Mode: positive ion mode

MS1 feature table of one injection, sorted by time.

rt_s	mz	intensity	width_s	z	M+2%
961	519.475	1.5e1	3	-	-
961	137.967	6.1e0	4	-	-
962	642.591	3.2e1	5	1	-
962	520.492	2.8e1	5	-	-
962	700.672	2.7e1	5	-	-
962	549.515	2.5e1	6	-	-
962	684.635	2.5e1	3	-	-
962	506.476	2.4e1	4	-	-
962	494.475	2.0e1	5	-	-
962	182.185	1.9e1	4	-	-
962	627.549	1.2e1	4	-	-
962	492.453	1.5e1	4	-	-
963	510.507	3.5e1	14	-	-
963	676.684	3.3e1	8	-	-
963	136.021	2.4e1	9	-	-
963	138.983	1.5e1	5	-	-
963	149.026	1.2e1	5	-	-
963	100.956	1.0e1	5	-	-
963	593.576	4.3e1	11	-	-
963	588.544	4.3e1	5	-	-
963	146.983	3.8e1	13	-	-
963	633.608	2.8e1	5	-	-
963	720.723	1.2e1	3	-	-
964	602.564	4.6e1	26	-	-
964	548.527	4.0e1	12	-	-
964	677.660	2.4e1	6	-	-
964	675.654	2.2e1	6	-	-
964	702.679	2.1e1	4	-	-
964	573.517	1.7e1	4	-	-
964	544.474	1.7e1	6	-	-
964	513.527	1.5e1	3	-	-
964	683.625	1.0e1	3	-	-
964	458.472	6.1e0	4	-	-
964	533.484	2.2e1	4	-	-
964	495.487	1.3e1	3	-	-
964	466.438	1.2e1	7	-	-
964	110.017	1.0e1	6	-	-
965	526.526	3.7e1	9	-	-
965	553.544	3.2e1	10	-	-
965	586.533	2.8e1	9	-	-
965	612.642	1.7e1	5	-	-
965	745.691	7.4e0	4	-	-
966	526.542	4.3e1	8	-	-
966	547.497	2.4e1	5	-	-
966	670.647	2.2e1	8	-	-
966	142.989	1.7e1	20	-	-
966	562.528	4.4e1	7	-	-
966	522.508	3.2e1	6	-	-
966	621.604	3.1e1	9	-	-
966	186.987	2.5e1	4	-	-
966	690.697	2.4e1	6	-	-
966	561.518	2.2e1	11	-	-
966	532.491	1.9e1	4	-	-
966	170.100	1.3e1	5	-	-
966	744.720	1.0e1	4	-	-
967	638.652	4.6e1	29	-	-
967	581.590	3.5e1	10	-	-
967	508.484	2.9e1	6	-	-
967	102.082	1.8e1	10	-	-
967	217.110	1.7e1	10	-	-
967	748.759	1.6e1	6	-	-
967	391.298	1.5e1	5	-	-
967	517.456	1.2e1	3	-	-
967	511.391	6.1e0	5	-	-
967	407.321	6.1e0	5	-	-
967	567.560	3.9e1	8	-	-
967	663.665	2.3e1	6	-	-
967	740.699	8.6e0	4	-	-
968	182.967	4.2e1	12	-	-
968	548.516	4.2e1	10	-	-
968	583.603	2.5e1	11	-	-
968	273.169	2.3e1	13	-	-
968	542.573	2.2e1	7	-	-
968	629.573	2.1e1	3	-	-
968	570.469	1.9e1	5	-	-
968	101.011	1.5e1	10	-	-
968	215.127	1.4e1	4	-	-
968	229.145	1.2e1	5	-	-
968	491.443	1.2e1	5	-	-
968	607.599	4.3e1	11	-	-
968	574.531	3.6e1	9	-	-
968	690.690	2.6e1	5	-	-
968	617.578	2.6e1	6	-	-
968	570.589	2.2e1	6	-	-
968	720.739	1.6e1	4	-	-
969	536.516	4.5e1	21	-	-
969	660.654	4.3e1	5	-	-
969	510.493	3.1e1	4	-	-
969	512.518	2.8e1	5	-	-
969	569.596	2.7e1	8	-	-
969	556.582	2.6e1	6	-	-
969	633.618	2.4e1	5	-	-
969	627.575	1.8e1	3	-	-
969	470.475	1.4e1	4	-	-
969	772.748	9.1e0	4	-	-
969	449.382	7.1e0	4	-	-
969	102.130	3.3e1	29	-	-
969	406.336	2.6e1	3	-	-
969	537.520	2.6e1	5	-	-
969	157.088	1.6e1	7	-	-
969	101.508	1.3e1	8	-	-
969	331.221	7.1e0	6	-	-
970	540.556	3.7e1	11	-	-
970	506.464	2.3e1	8	-	-
970	668.598	1.7e1	3	-	-
970	530.462	1.6e1	5	-	-
970	585.532	1.6e1	4	-	-
970	624.651	3.7e1	11	-	-
970	591.567	3.1e1	3	-	-
970	644.608	3.0e1	3	-	-
970	534.498	2.6e1	6	-	-
970	555.570	2.2e1	6	-	-
970	519.467	1.7e1	5	-	-
970	482.479	1.6e1	8	-	-
970	339.346	1.3e1	3	-	-
970	185.121	1.1e1	8	-	-
971	596.617	4.6e1	6	-	-
971	619.584	3.4e1	4	-	-
971	746.742	1.1e1	4	-	-
971	509.494	1.0e1	6	-	-
971	529.428	8.5e0	3	-	-
971	595.590	3.1e1	5	-	-
971	111.523	3.0e1	8	-	-
971	136.028	2.9e1	6	-	-
971	563.551	2.8e1	5	-	-
971	666.705	2.4e1	6	-	-
971	715.196	1.8e1	9	-	-
971	483.464	1.1e1	3	-	-
971	472.508	8.1e0	4	-	-
971	190.905	6.1e0	9	-	-
972	644.616	3.6e1	5	-	-
972	672.641	2.5e1	5	-	-
972	527.537	2.2e1	7	-	-
972	112.085	1.7e1	4	-	-
972	514.538	1.5e1	3	-	-
972	251.192	9.1e0	4	-	-
972	588.545	3.9e1	4	-	-
972	684.650	1.8e1	4	-	-
972	359.242	1.1e1	3	-	-
973	630.609	4.2e1	6	1	-
973	140.999	2.5e1	4	-	-
973	600.551	2.3e1	10	-	-
973	496.485	2.2e1	4	-	-
973	685.632	1.6e1	5	-	-
973	452.409	1.4e1	5	-	-
973	740.721	1.2e1	11	-	-
973	660.645	4.6e1	5	-	-
973	623.634	2.4e1	8	-	-
973	673.654	1.7e1	6	-	-
973	687.666	1.2e1	5	-	-
974	646.629	4.5e1	9	-	-
974	610.627	4.2e1	11	-	-
974	577.560	3.3e1	5	-	-
974	551.530	3.0e1	6	-	-
974	553.555	2.9e1	11	-	-
974	136.023	2.6e1	4	-	-
974	112.519	1.8e1	9	-	-
974	682.616	1.7e1	4	-	-
974	602.571	3.6e1	4	-	-
974	413.271	2.6e1	8	-	-
974	528.556	2.0e1	5	-	-
974	250.187	1.2e1	4	-	-
975	609.622	3.3e1	6	-	-
975	565.549	2.8e1	10	-	-
975	633.606	2.4e1	9	-	-
975	716.705	1.9e1	6	-	-
975	170.097	1.3e1	4	-	-
975	593.584	3.7e1	9	-	-
975	689.687	2.2e1	4	-	-
975	615.551	2.1e1	4	-	-
975	512.527	2.1e1	4	-	-
975	720.718	2.0e1	4	-	-
975	714.710	1.8e1	3	-	-
975	284.294	1.0e1	7	-	-
975	478.436	9.1e0	5	-	-
975	137.962	8.1e0	4	-	-
976	145.960	2.2e1	7	-	-
976	679.683	1.9e1	5	-	-
976	490.427	1.2e1	8	-	-
976	284.923	1.2e1	8	-	-
976	393.298	9.7e0	6	-	-
976	525.415	9.1e0	5	-	-
976	636.656	4.7e1	3	-	-
976	635.621	3.0e1	4	-	-
976	546.496	2.8e1	8	-	-
976	487.378	1.6e1	7	-	-
976	628.209	1.5e1	3	-	-
976	511.505	1.5e1	5	-	-
977	637.643	2.5e1	4	-	-
977	533.490	2.1e1	4	-	-
977	215.129	1.9e1	14	-	-
977	146.984	4.4e1	20	-	-
977	658.625	3.5e1	12	-	-
977	588.557	3.3e1	5	-	-
977	406.339	2.5e1	11	-	-
977	523.504	1.8e1	5	-	-
977	659.645	1.8e1	5	-	-
977	449.373	7.1e0	5	-	-
978	616.588	3.8e1	5	-	-
978	103.960	2.8e1	21	-	-
